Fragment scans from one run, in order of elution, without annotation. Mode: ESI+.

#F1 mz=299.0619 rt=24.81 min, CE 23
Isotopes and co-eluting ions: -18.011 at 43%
65.985|64
119.877|77
199.096|73
225.127|100
287.320|77
291.864|76

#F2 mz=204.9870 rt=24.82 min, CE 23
63.993|14
88.978|16
122.865|13
190.018|14
204.987|100

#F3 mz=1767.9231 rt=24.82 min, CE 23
154.823|80
181.352|89
210.824|90
241.334|89
244.217|99
267.393|83
361.337|80
688.579|100
880.709|96

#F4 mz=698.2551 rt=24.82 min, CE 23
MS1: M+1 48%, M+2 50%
125.053|73
239.095|77
295.104|100
328.713|67
364.232|67
369.123|90
684.045|70

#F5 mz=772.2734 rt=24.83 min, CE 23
80.948|100
82.020|79
107.967|93
158.974|86
203.772|84
294.957|82
301.371|77

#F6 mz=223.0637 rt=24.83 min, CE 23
59.076|15
59.975|12
69.020|15
69.034|15
79.057|14
89.862|14
207.033|21
223.064|100

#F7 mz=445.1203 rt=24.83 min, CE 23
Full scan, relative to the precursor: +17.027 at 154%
75.100|52
113.917|58
188.800|55
196.851|51
287.152|55
321.120|60
327.247|53
359.030|100

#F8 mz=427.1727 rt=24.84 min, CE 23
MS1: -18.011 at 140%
274.846|23
313.312|22
351.812|22
427.172|100

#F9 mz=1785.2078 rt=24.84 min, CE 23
175.985|87
185.819|88
310.841|89
333.695|92
382.996|81
812.728|91
1480.561|100

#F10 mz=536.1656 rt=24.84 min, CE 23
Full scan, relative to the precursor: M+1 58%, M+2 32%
98.004|21
101.925|20
145.993|20
203.071|20
281.049|23
299.062|100
376.458|22

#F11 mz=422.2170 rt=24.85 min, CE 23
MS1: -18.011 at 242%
54.940|91
56.043|92
82.893|93
148.807|88
172.145|94
318.943|100

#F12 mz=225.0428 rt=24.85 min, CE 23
101.124|38
129.127|31
142.096|36
176.910|38
225.043|100

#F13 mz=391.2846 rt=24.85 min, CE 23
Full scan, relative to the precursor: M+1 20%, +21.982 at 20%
54.067|100
58.027|78
73.076|77
74.099|79
81.977|72
118.013|90
189.876|70
376.717|68

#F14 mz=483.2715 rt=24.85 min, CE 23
53.940|79
155.061|87
281.717|90
476.098|100

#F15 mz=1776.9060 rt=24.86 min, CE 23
163.697|66
202.066|100
325.411|73
401.277|87
466.593|82
532.328|68
639.325|71
1456.873|82

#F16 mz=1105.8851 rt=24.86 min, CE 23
138.834|74
202.089|100
509.309|61
722.457|56
725.761|80
887.192|71
912.911|54
958.894|60

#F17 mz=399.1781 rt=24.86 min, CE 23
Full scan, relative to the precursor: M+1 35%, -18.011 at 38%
163.074|3
369.914|3
399.178|100

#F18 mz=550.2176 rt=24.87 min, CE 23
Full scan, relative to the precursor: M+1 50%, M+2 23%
67.903|92
148.916|100
227.113|81
247.167|86

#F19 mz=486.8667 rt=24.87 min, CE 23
61.846|100
84.239|94
106.357|94
183.319|98
195.745|91
303.719|94
330.975|96
441.418|97

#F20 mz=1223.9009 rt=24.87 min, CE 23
211.923|88
260.143|95
338.976|88
392.328|98
736.877|100
741.901|100

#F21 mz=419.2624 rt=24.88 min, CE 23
56.121|79
62.603|80
66.591|80
67.609|76
75.809|84
79.341|77
260.396|78
270.213|92
282.906|91
302.269|100
302.398|82

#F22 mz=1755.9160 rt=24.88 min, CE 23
235.568|86
370.912|80
423.996|75
636.727|100
672.572|89
880.658|95
918.589|89

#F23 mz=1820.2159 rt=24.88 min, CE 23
152.549|74
160.301|86
180.485|75
185.364|93
219.083|87
385.749|100
471.760|83

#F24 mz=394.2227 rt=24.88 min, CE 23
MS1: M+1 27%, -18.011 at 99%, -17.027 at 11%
79.878|67
88.979|100
123.927|85
180.988|86
263.119|72

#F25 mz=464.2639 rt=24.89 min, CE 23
60.630|89
68.545|96
75.766|85
82.447|87
111.064|85
117.415|80
136.298|100
164.576|88
200.817|85
246.452|80
304.518|87
408.887|95

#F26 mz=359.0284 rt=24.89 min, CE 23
54.007|98
71.066|100
244.024|97

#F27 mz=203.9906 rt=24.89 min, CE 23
45.962|15
87.002|16
94.115|13
107.999|14
137.849|15
196.893|14
203.991|100

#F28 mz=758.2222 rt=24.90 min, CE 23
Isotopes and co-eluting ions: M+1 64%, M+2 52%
112.134|5
149.045|10
167.055|8
195.160|5
221.085|14
225.043|7
239.095|24
281.050|40
295.103|11
299.062|100
322.713|5
341.018|11
355.069|49
359.029|32
408.023|5
415.037|42
429.089|71
503.107|62
526.769|6
554.680|6
574.176|5

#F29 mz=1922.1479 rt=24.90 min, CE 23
190.648|73
198.003|76
208.694|67
325.484|71
331.567|76
748.721|74
900.119|77
1349.320|100
1426.807|93

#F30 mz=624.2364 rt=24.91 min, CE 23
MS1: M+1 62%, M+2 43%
87.023|88
209.189|93
275.136|100
578.536|92

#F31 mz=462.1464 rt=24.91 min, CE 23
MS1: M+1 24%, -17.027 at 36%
58.948|80
67.725|77
79.744|72
102.256|92
249.480|100
404.695|78

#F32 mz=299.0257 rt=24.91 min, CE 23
90.640|91
168.823|90
169.507|100

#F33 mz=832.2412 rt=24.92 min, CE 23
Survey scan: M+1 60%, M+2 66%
107.967|10
121.962|9
221.085|10
239.095|16
257.276|7
281.052|14
299.061|40
355.070|100
429.089|19
503.108|20
664.790|8

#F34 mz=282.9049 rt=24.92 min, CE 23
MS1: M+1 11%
50.203|91
58.953|98
61.786|82
62.386|80
74.425|99
74.675|100
112.466|92
121.244|87
135.770|86
146.613|94

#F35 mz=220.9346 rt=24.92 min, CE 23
90.977|100
206.803|30

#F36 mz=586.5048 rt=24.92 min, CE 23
80.868|94
87.185|93
117.804|87
137.550|100
304.527|87
409.661|91

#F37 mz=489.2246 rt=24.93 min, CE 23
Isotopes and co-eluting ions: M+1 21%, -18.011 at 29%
86.966|8
128.086|8
145.825|9
175.901|10
277.868|9
307.931|8
409.339|9
489.223|100

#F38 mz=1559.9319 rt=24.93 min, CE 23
155.617|90
216.566|74
326.350|97
483.900|76
562.525|100
1090.843|86
1397.836|96

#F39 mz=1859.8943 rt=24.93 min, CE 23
157.624|70
180.526|63
187.306|64
191.223|70
202.066|100
203.740|64
219.414|66
223.076|71
281.508|67
318.994|77
348.279|69
392.451|71
404.842|72
534.110|73
711.918|71
1448.601|82

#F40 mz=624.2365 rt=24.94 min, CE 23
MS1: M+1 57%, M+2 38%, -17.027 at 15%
111.110|81
140.836|83
167.090|86
242.198|85
243.122|81
319.667|100
521.280|89

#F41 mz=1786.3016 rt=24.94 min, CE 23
185.494|53
202.066|70
202.089|100
227.385|51
233.059|62
259.330|54
426.956|53
874.320|53

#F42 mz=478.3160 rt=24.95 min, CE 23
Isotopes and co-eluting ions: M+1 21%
51.321|91
52.630|84
62.638|78
81.629|82
81.774|95
99.981|85
276.249|100
319.500|87
469.298|96

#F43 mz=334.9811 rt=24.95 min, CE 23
85.956|58
105.870|57
115.939|56
144.881|58
147.192|66
172.930|54
205.024|100
233.199|59
263.753|56
315.198|60

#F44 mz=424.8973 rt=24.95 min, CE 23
60.897|98
408.867|100

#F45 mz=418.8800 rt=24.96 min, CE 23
95.945|80
103.902|80
147.090|96
192.001|97
192.082|81
259.769|95
413.960|100

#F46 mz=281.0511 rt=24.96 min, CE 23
54.007|53
143.934|50
178.228|49
239.896|50
281.051|100

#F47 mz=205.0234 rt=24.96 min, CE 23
102.943|14
205.023|100

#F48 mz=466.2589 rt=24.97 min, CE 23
64.736|80
73.263|71
80.536|68
84.715|76
86.868|79
98.593|79
121.560|82
164.996|83
193.563|77
288.766|100

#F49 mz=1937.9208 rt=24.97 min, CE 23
160.559|75
177.788|77
227.486|85
246.798|76
697.889|100
1226.190|97
1326.780|97
1538.940|85
1921.134|97

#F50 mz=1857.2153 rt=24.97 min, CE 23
182.285|80
323.563|90
335.318|75
348.891|100
507.471|81
1230.935|85

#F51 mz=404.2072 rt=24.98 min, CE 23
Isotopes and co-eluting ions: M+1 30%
57.893|77
62.005|85
63.892|76
115.059|96
119.931|79
142.159|100
174.062|94
185.214|81
312.269|89
371.703|87

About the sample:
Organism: Homo sapiens
Instrument: Thermo Orbitrap Exploris 240
Sample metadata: material: cultured fibroblast cells; strain: HFF-hTERT fibroblasts; time: 72 hours post infection; treatment: HCMV infection (TB40/E-GFP); chromatography: Reversed phase; Phenomenex Kinetex C18 (100 x 2.1mm,2.6um); sample source: Primary human fibroblast cells (HFF)
Data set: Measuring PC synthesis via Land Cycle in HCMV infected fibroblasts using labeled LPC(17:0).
